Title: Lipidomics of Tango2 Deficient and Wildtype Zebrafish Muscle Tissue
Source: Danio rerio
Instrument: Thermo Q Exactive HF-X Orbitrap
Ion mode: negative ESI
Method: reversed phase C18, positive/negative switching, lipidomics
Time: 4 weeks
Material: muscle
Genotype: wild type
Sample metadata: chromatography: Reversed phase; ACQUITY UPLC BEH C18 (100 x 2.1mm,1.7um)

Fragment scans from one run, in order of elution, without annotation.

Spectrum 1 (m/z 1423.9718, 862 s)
152.9954: 100
227.9363: 18
253.2160: 68
255.2315: 27
265.7298: 19
277.2166: 40
279.2346: 80
281.2462: 71
708.9940: 36

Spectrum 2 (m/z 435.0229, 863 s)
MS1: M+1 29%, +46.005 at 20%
60.9505: 1
306.9979: 1
327.0068: 3
347.0133: 3
354.9855: 1
367.0182: 1
374.9901: 1
395.0040: 2
415.0247: 3
435.0234: 100

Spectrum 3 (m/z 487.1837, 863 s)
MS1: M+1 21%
60.9533: 8
73.0397: 81
85.0396: 7
154.1648: 6
173.0576: 11
218.1100: 5
259.1069: 100
301.7083: 21
378.9918: 6
426.9852: 10
446.9983: 7
487.1848: 66

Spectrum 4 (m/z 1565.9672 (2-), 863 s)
172.0679: 26
301.6534: 100
406.6111: 23
692.4712: 29
694.7520: 26
706.2225: 24
710.7438: 65
1080.3643: 28
1121.1753: 35
1261.9340: 26

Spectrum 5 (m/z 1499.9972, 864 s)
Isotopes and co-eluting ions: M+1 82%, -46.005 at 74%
114.9634: 13
152.9954: 100
188.1275: 11
279.2333: 95
281.2483: 69
415.2242: 22
439.6851: 12
620.8134: 12
709.7020: 37
830.9943: 12

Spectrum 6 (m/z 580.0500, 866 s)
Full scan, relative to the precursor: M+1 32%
58.8954: 1
60.9460: 1
62.0534: 1
84.0296: 1
104.8971: 1
112.0332: 1
367.0355: 9
402.3700: 1
471.0304: 1
491.0462: 1
559.0342: 2
560.0477: 2
580.0500: 100

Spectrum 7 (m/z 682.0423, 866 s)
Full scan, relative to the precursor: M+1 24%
60.9521: 10
92.9944: 5
143.0105: 22
213.0143: 36
229.0094: 7
239.0114: 8
453.0336: 100
650.0472: 11
682.0417: 56

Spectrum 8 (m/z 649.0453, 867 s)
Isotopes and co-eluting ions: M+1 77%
128.0821: 1
213.0144: 2
279.9917: 1
347.0113: 2
352.7755: 1
367.0182: 2
387.0238: 2
434.0251: 2
435.0226: 21
436.0253: 1
580.0503: 2
629.0454: 3
649.0462: 100

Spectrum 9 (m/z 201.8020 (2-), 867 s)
159.8933: 5
164.8357: 100
166.8327: 30
201.8019: 91

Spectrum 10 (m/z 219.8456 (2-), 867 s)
143.8989: 1
159.8931: 1
160.8415: 7
166.8658: 1
184.8760: 1
201.8349: 3
201.8793: 1
202.8864: 1
219.8455: 100

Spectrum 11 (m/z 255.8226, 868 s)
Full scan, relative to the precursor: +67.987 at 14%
219.8454: 100

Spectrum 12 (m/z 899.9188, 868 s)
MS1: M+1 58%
139.0289: 23
174.8830: 24
427.3361: 23
701.9418: 44
891.7269: 25
899.9144: 100

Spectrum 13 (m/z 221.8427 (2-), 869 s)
60.8604: 1
99.9246: 1
118.8990: 1
121.0288: 1
141.8671: 1
154.9921: 1
162.8387: 10
176.8369: 7
177.9133: 1
186.8733: 1
201.8790: 1
203.8315: 1
203.8755: 1
204.8821: 1
215.2877: 1
215.3128: 4
219.8455: 1
221.8425: 100

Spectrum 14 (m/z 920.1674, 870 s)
225.9649: 50
415.2850: 49
701.7302: 100
876.4865: 55

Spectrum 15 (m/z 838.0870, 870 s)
60.9464: 100
109.1311: 30
148.0245: 35
152.9948: 43
170.9361: 35
450.7364: 39
487.9616: 38
593.6985: 40
701.5755: 62
838.0801: 72

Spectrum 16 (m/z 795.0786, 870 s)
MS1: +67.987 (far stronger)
60.9428: 76
61.9870: 29
104.9031: 29
301.7051: 63
421.9219: 32
626.1247: 30
675.4476: 29
701.5524: 50
795.0775: 100

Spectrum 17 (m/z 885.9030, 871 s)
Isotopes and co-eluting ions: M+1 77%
143.8171: 33
301.7048: 71
397.3922: 39
701.4811: 55
701.5999: 64
885.8971: 100

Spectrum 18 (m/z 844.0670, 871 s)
283.1035: 96
327.6609: 93
343.2601: 100
398.2766: 93

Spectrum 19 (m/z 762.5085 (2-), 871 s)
60.9435: 100
65.8575: 43
85.0576: 42
85.3871: 47
98.1474: 41
117.0096: 45
236.6266: 45
255.2334: 88
353.5087: 43
360.1136: 41
590.7277: 54
671.9924: 45
702.2066: 72

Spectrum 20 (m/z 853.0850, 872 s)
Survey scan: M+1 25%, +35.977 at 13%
60.9469: 30
213.0145: 23
461.2683: 11
633.2738: 11
701.3663: 23
853.0837: 100

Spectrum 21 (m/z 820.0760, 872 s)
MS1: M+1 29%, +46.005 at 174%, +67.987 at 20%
60.9449: 28
61.9873: 11
122.1252: 10
584.5311: 10
701.5106: 12
820.0749: 100

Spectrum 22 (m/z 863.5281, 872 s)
60.9509: 22
203.9056: 8
213.0141: 22
215.0141: 100
215.0405: 38
413.6551: 9
484.1345: 9
606.7044: 9

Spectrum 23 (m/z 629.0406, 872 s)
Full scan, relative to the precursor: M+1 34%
60.9468: 3
87.9603: 1
609.0341: 3
629.0395: 100

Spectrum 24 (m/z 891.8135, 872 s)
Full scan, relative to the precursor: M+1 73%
63.0494: 74
139.0652: 64
210.7838: 68
265.7371: 80
545.8794: 88
607.0466: 86
702.9589: 100
753.7531: 71

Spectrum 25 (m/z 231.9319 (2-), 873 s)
84.9377: 25
99.9249: 94
100.9326: 36
113.9404: 8
115.9199: 67
116.9277: 49
127.8695: 13
129.9356: 33
142.9436: 34
143.9514: 45
144.9227: 24
147.9463: 13
157.9304: 13
175.9415: 100
186.9339: 48
187.9417: 60
215.5746: 20
218.9240: 12

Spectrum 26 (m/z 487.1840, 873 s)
60.9502: 11
60.9532: 6
73.0397: 74
85.0398: 10
173.0581: 13
259.1066: 100
259.1349: 9
262.9868: 6
333.0172: 5
426.9848: 10
487.1846: 68

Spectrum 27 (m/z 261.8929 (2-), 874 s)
99.9249: 15
153.8682: 14
160.8416: 100
162.8395: 5
202.8881: 5
210.8926: 10
218.0686: 8
219.8456: 76
220.8537: 4
223.8392: 82
224.9091: 7
225.7990: 14
225.8358: 19
228.9025: 15
242.9188: 19
243.8099: 15
246.8691: 32
261.8925: 48

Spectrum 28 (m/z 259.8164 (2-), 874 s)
221.8424: 100
223.8392: 71

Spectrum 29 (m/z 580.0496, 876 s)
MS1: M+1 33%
60.9470: 2
87.9989: 1
92.9012: 1
174.1180: 1
347.0261: 1
367.0353: 9
435.1042: 1
491.0464: 2
501.9985: 1
540.0325: 1
559.0342: 2
560.0399: 2
580.0502: 100

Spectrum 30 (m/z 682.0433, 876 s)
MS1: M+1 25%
60.9503: 7
60.9538: 7
143.0106: 21
213.0144: 38
229.0095: 4
239.0104: 5
453.0334: 100
650.0530: 8
682.0411: 52

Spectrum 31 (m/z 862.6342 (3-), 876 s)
264.4444: 48
349.9244: 56
702.6063: 100
758.0400: 46
1422.2052: 52

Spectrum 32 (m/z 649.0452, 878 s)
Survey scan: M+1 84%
111.8836: 1
121.8326: 1
213.0146: 3
243.9493: 1
311.9928: 1
337.2193: 2
347.0130: 3
367.0219: 3
387.0254: 3
435.0224: 20
501.0106: 1
521.0199: 2
580.0535: 2
629.0418: 4
649.0461: 100

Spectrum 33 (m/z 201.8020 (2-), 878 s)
164.8356: 100
166.8327: 31
201.8019: 83

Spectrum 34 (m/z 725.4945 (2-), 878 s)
152.9953: 22
219.2790: 9
255.2318: 5
277.2161: 11
278.2206: 5
279.2018: 5
279.2334: 71
280.2367: 13
281.2491: 100
282.2523: 17
305.2463: 4
307.2644: 4
415.2241: 8

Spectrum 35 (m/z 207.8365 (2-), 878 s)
125.8724: 53
127.8695: 100
157.8624: 14
159.8595: 26
162.8386: 42
163.8464: 41
207.8376: 4

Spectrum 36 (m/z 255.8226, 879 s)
219.8455: 100

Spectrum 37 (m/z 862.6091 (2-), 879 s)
60.9448: 69
60.9476: 60
63.9565: 40
78.2880: 40
202.8024: 44
213.0139: 100
301.7062: 81
367.0192: 49
382.0243: 45
483.1831: 47
632.0013: 43
701.6445: 83

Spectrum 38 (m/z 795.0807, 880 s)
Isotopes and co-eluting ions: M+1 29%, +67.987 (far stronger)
60.9449: 50
60.9481: 37
255.2325: 32
281.2489: 42
506.5700: 27
660.8104: 27
701.9239: 34
795.0767: 100

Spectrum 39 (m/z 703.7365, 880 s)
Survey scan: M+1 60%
55.9780: 8
60.9478: 25
78.0023: 8
78.9581: 13
137.0730: 9
239.2399: 10
375.2296: 16
575.0085: 11
703.7358: 100

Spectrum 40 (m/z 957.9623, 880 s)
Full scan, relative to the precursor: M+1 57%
164.1730: 28
190.7702: 27
220.8692: 39
687.3989: 26
779.2539: 27
957.9603: 100

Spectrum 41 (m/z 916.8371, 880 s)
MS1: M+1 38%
74.0259: 39
88.0638: 42
98.8549: 42
125.8380: 40
145.0096: 43
281.2498: 100
702.1693: 89

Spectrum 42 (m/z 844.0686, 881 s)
60.9493: 41
60.9526: 81
61.9874: 51
80.0586: 31
215.2107: 31
301.7160: 76
353.7783: 37
642.1257: 35
708.5596: 100
764.8980: 38

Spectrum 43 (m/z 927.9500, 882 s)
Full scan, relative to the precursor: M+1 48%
422.6547: 23
702.0857: 33
927.9495: 100

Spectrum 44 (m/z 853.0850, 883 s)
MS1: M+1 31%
60.9476: 20
213.0143: 20
608.9931: 10
701.8829: 21
834.1522: 11
853.0898: 100

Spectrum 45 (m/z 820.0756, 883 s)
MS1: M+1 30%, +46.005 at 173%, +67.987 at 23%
60.9419: 13
60.9457: 26
134.9151: 12
148.1213: 13
702.0635: 16
759.7703: 12
820.0783: 100

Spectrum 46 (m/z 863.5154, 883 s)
60.9492: 29
213.0154: 26
215.0107: 100
215.0374: 82
301.7150: 11
405.1954: 13

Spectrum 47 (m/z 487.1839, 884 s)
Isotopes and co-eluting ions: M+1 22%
60.9455: 6
73.0398: 67
85.0399: 10
163.9194: 5
173.0591: 8
259.1066: 100
268.9610: 5
301.7155: 7
446.9938: 7
487.1831: 59

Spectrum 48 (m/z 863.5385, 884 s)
60.9515: 100
213.0136: 57
271.7566: 41
300.2121: 42
491.5287: 40
552.9261: 37
708.7649: 86
708.8974: 75
741.8616: 47
773.3067: 41

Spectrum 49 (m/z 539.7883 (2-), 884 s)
60.8598: 22
102.9478: 23
103.9194: 9
118.9429: 11
145.9296: 8
146.9381: 42
166.2176: 7
174.8787: 11
187.9422: 18
190.9283: 22
215.2953: 100
218.8691: 13
236.8793: 18
256.5085: 8
280.8695: 28
340.2602: 7
520.0129: 9
544.0330: 7

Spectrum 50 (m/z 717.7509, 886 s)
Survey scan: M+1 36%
53.8938: 7
58.0135: 7
60.9422: 13
255.2344: 24
293.1591: 8
701.6027: 11
717.7511: 100

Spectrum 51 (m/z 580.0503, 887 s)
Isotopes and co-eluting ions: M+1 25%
60.9501: 1
60.9534: 1
367.0357: 7
421.3940: 1
471.0266: 1
491.0478: 1
540.0270: 1
559.0368: 1
560.0449: 2
580.0503: 100

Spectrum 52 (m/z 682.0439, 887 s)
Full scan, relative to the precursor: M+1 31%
60.9501: 4
60.9531: 5
143.0105: 19
213.0147: 37
229.0094: 8
453.0334: 100
650.0516: 10
682.0440: 51

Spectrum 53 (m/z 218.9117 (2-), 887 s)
61.9874: 29
132.9894: 17
154.9927: 17
159.8928: 16
160.8415: 100
170.9865: 45
172.8824: 17
174.9890: 95
175.0377: 23
178.9929: 63
184.8758: 26
190.9926: 21
198.9815: 48
198.9993: 81
199.0186: 21
201.8339: 56
201.8798: 24
202.8864: 20

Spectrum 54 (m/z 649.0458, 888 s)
117.0506: 1
213.0144: 3
218.9627: 5
251.1595: 1
327.0066: 1
347.0126: 3
367.0202: 1
386.0650: 1
387.0272: 2
393.2581: 1
434.0305: 1
435.0223: 18
435.0844: 2
580.0505: 2
629.0403: 3
649.0461: 100

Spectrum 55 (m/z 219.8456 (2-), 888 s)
160.8416: 6
184.8759: 1
201.8345: 3
201.8795: 1
202.8869: 1
219.8455: 100

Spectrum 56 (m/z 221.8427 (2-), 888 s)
60.9465: 1
99.9247: 1
118.8989: 1
121.0289: 1
141.8674: 1
154.9920: 1
160.8411: 1
162.8387: 10
176.8368: 7
177.9128: 1
184.8763: 1
186.8725: 1
202.8865: 1
203.8323: 2
203.8759: 1
204.8833: 2
219.8456: 1
221.8425: 100

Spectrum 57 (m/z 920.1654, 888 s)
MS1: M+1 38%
216.1597: 66
252.9030: 65
494.9828: 74
527.3267: 69
539.2648: 69
702.2388: 100

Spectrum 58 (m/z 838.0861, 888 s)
60.0497: 31
60.9430: 80
107.8983: 33
152.9939: 43
283.2666: 35
284.2674: 36
304.0419: 33
470.0012: 40
663.6843: 38
702.2792: 75
838.0813: 100

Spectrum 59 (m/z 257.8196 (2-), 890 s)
219.8455: 44
221.8424: 100

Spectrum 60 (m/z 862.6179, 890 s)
88.9933: 60
181.8909: 72
213.0148: 100
273.8100: 63
291.8673: 60
553.8956: 65
649.0471: 79
745.2918: 64

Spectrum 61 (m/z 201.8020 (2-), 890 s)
159.8931: 5
164.8357: 100
166.8327: 31
201.8019: 85

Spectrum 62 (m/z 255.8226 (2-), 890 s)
219.8455: 100

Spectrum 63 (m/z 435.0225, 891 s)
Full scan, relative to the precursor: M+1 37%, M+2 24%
60.9450: 1
60.9480: 1
301.7038: 1
306.9988: 1
327.0048: 2
347.0135: 2
354.9773: 1
367.0190: 1
374.9890: 1
395.0082: 1
415.0232: 2
435.0233: 100

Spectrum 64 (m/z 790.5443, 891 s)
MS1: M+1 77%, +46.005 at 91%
55.9753: 22
78.9582: 34
114.9750: 27
179.8618: 22
219.0537: 90
255.2332: 59
281.2503: 25
283.2654: 100
327.2352: 62
556.5909: 25
581.6613: 26
622.0598: 29

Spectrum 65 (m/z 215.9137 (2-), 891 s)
60.5935: 6
61.9875: 12
125.8724: 100
126.8808: 10
127.8699: 8
157.8627: 35
170.8710: 6
219.0547: 8
219.0797: 7

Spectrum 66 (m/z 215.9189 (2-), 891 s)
60.8572: 9
61.9872: 10
73.9871: 4
104.0199: 4
125.8724: 100
126.8804: 7
140.8977: 4
157.8625: 29
170.8705: 6
172.9926: 8
184.8587: 6
237.8164: 5

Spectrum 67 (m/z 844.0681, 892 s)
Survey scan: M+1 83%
60.9477: 83
96.9346: 51
702.7847: 100
763.3344: 46
844.0687: 63

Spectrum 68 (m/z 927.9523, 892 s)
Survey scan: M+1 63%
135.9449: 35
233.8780: 38
489.7170: 34
702.1636: 46
777.5420: 39
927.9409: 100

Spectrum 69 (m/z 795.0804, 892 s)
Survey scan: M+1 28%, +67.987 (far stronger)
60.9459: 47
110.9056: 24
201.8941: 25
212.1487: 23
270.0481: 24
281.2499: 25
369.7611: 25
388.8312: 22
499.7361: 25
701.9951: 32
769.9171: 27
795.0760: 100

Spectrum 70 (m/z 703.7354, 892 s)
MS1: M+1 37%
61.0735: 8
78.9582: 8
164.1293: 7
182.0681: 7
215.2074: 13
215.2327: 100
309.7750: 8
594.6311: 8
703.7348: 69

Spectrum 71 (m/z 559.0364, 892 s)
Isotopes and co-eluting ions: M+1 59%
65.0851: 1
95.9449: 1
180.1480: 1
215.2170: 21
256.1220: 2
259.2690: 2
307.0063: 2
471.0328: 1
475.0565: 1
514.6735: 1
519.0129: 2
539.0157: 2
559.0358: 100

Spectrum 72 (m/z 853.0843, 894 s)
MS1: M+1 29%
60.9451: 19
60.9479: 17
213.0142: 20
226.1217: 12
618.6425: 16
701.8580: 18
853.0923: 100

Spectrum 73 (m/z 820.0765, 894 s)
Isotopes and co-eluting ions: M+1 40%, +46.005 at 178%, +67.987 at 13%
60.9417: 26
60.9530: 18
641.1650: 17
666.2821: 18
701.8265: 15
702.0323: 21
820.0728: 100

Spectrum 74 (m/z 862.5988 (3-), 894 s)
215.0239: 100
779.8319: 7
1015.9442: 8
1193.8987: 7
